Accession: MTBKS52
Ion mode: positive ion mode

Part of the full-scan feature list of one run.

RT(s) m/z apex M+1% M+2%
952 635.628 4.3e1 - -
952 586.541 3.7e1 - -
952 642.616 3.5e1 - -
952 523.516 3.5e1 - -
952 686.671 3.4e1 - -
952 508.276 2.7e1 - -
952 670.634 2.4e1 - -
952 480.456 2.3e1 - -
952 101.510 2.1e1 - -
952 708.754 1.6e1 - -
953 604.589 7.1e1 - -
953 610.626 6.1e1 - -
953 616.591 5.3e1 - -
953 555.568 3.0e1 - -
953 703.680 2.1e1 - -
953 115.967 2.0e1 - -
953 576.565 7.2e1 - -
953 610.636 7.2e1 - -
953 553.562 4.5e1 - -
953 542.577 3.5e1 - -
953 665.687 2.6e1 - -
953 659.651 1.9e1 - -
953 503.453 1.2e1 - -
954 608.613 7.3e1 - -
954 243.889 6.4e1 - -
954 614.577 4.7e1 - -
954 553.552 4.5e1 - -
954 633.620 4.1e1 - -
954 561.515 3.2e1 - -
954 100.016 2.8e1 - -
954 382.219 2.4e1 - -
954 445.329 2.3e1 - -
954 441.321 2.1e1 - -
954 618.600 6.6e1 - -
954 626.680 2.5e1 - -
954 730.700 2.2e1 - -
954 136.030 1.7e1 - -
955 607.613 5.2e1 - -
955 678.686 4.7e1 - -
955 603.569 3.9e1 - -
955 506.482 2.4e1 - -
955 429.407 1.5e1 - -
955 576.557 6.9e1 - -
955 648.652 6.7e1 - -
955 526.538 5.6e1 - -
955 621.619 5.5e1 - -
955 565.565 5.1e1 - -
955 140.999 4.7e1 - -
955 645.621 3.1e1 - -
955 583.599 3.1e1 - -
955 687.655 2.9e1 - -
955 136.026 1.8e1 - -
955 728.583 1.6e1 - -
955 707.515 1.4e1 - -
955 170.100 1.2e1 - -
956 620.622 7.3e1 - -
956 184.988 6.9e1 - -
956 636.650 6.3e1 - -
956 581.591 4.9e1 - -
956 512.528 4.3e1 - -
956 539.546 4.2e1 - -
956 657.612 3.8e1 - -
956 661.652 3.7e1 - -
956 672.652 3.3e1 - -
956 380.346 2.5e1 - -
956 521.494 1.9e1 - -
956 742.728 1.7e1 - -
956 440.428 1.3e1 - -
956 635.637 4.5e1 - -
956 112.519 3.3e1 - -
956 670.624 3.2e1 67 -
956 561.536 2.8e1 - -
956 341.282 1.6e1 - -
957 507.278 6.9e1 - -
957 662.675 5.7e1 - -
957 496.496 4.3e1 - -
957 560.523 4.1e1 - -
957 569.595 3.3e1 - -
957 407.340 2.8e1 - -
957 708.721 2.5e1 - -
957 530.469 1.8e1 - -
957 540.554 6.0e1 49 -
957 510.504 5.8e1 - -
957 546.503 4.3e1 - -
957 621.609 3.9e1 - -
957 113.018 3.1e1 - -
957 284.915 2.5e1 - -
957 413.289 2.2e1 - -
957 685.655 1.8e1 - -
957 716.733 1.6e1 - -
957 529.415 1.4e1 - -
958 143.966 6.1e1 - -
958 577.565 4.1e1 - -
958 498.496 3.1e1 - -
958 556.596 2.5e1 - -
958 429.311 1.8e1 - -
958 619.612 4.9e1 - -
958 638.673 4.8e1 - -
959 384.355 3.0e1 - -
959 567.579 5.3e1 - -
959 660.652 5.1e1 - -
959 534.504 4.4e1 - -
959 686.655 4.2e1 - -
959 675.663 2.7e1 - -
960 581.600 5.0e1 - -
960 586.537 3.5e1 - -
960 145.959 2.9e1 - -
960 726.679 1.9e1 - -
960 102.132 1.8e1 - -
960 497.497 1.8e1 - -
960 484.389 1.6e1 - -
960 524.530 6.0e1 - -
960 601.558 4.1e1 - -
960 508.500 3.7e1 - -
960 520.500 3.5e1 - -
960 555.576 2.9e1 - -
960 653.664 2.5e1 - -
960 413.281 2.3e1 - -
960 385.301 2.1e1 - -
960 186.989 2.0e1 - -
961 648.648 6.9e1 - -
961 602.575 6.1e1 - -
961 605.591 5.4e1 - -
961 678.699 4.1e1 - -
961 541.567 2.6e1 - -
961 101.009 1.2e1 - -
961 700.676 3.6e1 - -
961 665.407 3.6e1 - -
961 136.024 2.2e1 - -
962 604.596 7.2e1 - -
962 560.527 4.7e1 - -
962 603.575 4.3e1 - -
962 243.891 4.0e1 - -
962 498.511 3.3e1 - -
962 586.548 2.9e1 - -
962 561.522 2.9e1 - -
962 407.331 2.1e1 - -
962 500.526 1.4e1 - -
962 275.279 6.2e1 - -
962 406.340 5.9e1 - -
962 332.302 5.2e1 - -
962 624.645 5.1e1 - -
962 553.562 4.1e1 - -
962 549.523 3.5e1 - -
962 587.542 3.1e1 - -
962 518.475 2.3e1 - -
962 626.691 1.9e1 - -
962 240.244 1.6e1 - -
963 582.597 7.3e1 - -
963 637.636 4.4e1 - -
963 200.170 4.4e1 - -
963 716.700 2.9e1 - -
963 105.958 1.6e1 - -
963 333.297 1.5e1 - -
963 273.173 1.4e1 - -
964 222.152 6.7e1 - -
964 651.676 4.0e1 - -
964 484.503 2.6e1 - -
964 482.481 2.1e1 - -
964 611.645 2.0e1 - -
964 490.438 1.5e1 - -
964 644.621 5.5e1 - -
964 676.681 5.4e1 - -
964 565.560 4.7e1 - -
964 600.549 4.3e1 - -
964 563.546 3.7e1 - -
964 494.464 2.6e1 - -
964 705.741 1.9e1 - -
964 408.364 1.6e1 - -
964 556.467 1.3e1 - -
965 593.584 6.0e1 - -
965 607.601 4.7e1 - -
965 553.553 4.1e1 - -
965 525.537 3.6e1 - -
965 544.498 2.3e1 - -
965 445.321 2.1e1 - -
965 186.980 2.1e1 - -
965 527.539 1.8e1 - -
965 579.564 5.3e1 - -
965 617.578 4.6e1 - -
965 539.542 3.2e1 - -
965 556.589 3.1e1 - -
965 655.615 2.8e1 - -
965 654.608 2.8e1 - -
965 470.475 2.2e1 - -
965 691.690 2.2e1 - -
965 384.348 2.2e1 - -
965 571.506 1.7e1 - -
965 505.265 1.7e1 - -
966 650.671 6.6e1 - -
966 143.962 5.0e1 - -
966 609.624 4.8e1 - -
966 546.504 3.7e1 - -
966 597.614 3.5e1 - -
966 679.702 2.5e1 - -
966 511.515 2.4e1 - -
966 540.559 5.7e1 - -
966 664.670 5.5e1 - -
966 639.663 4.2e1 - -
966 243.895 4.2e1 - -
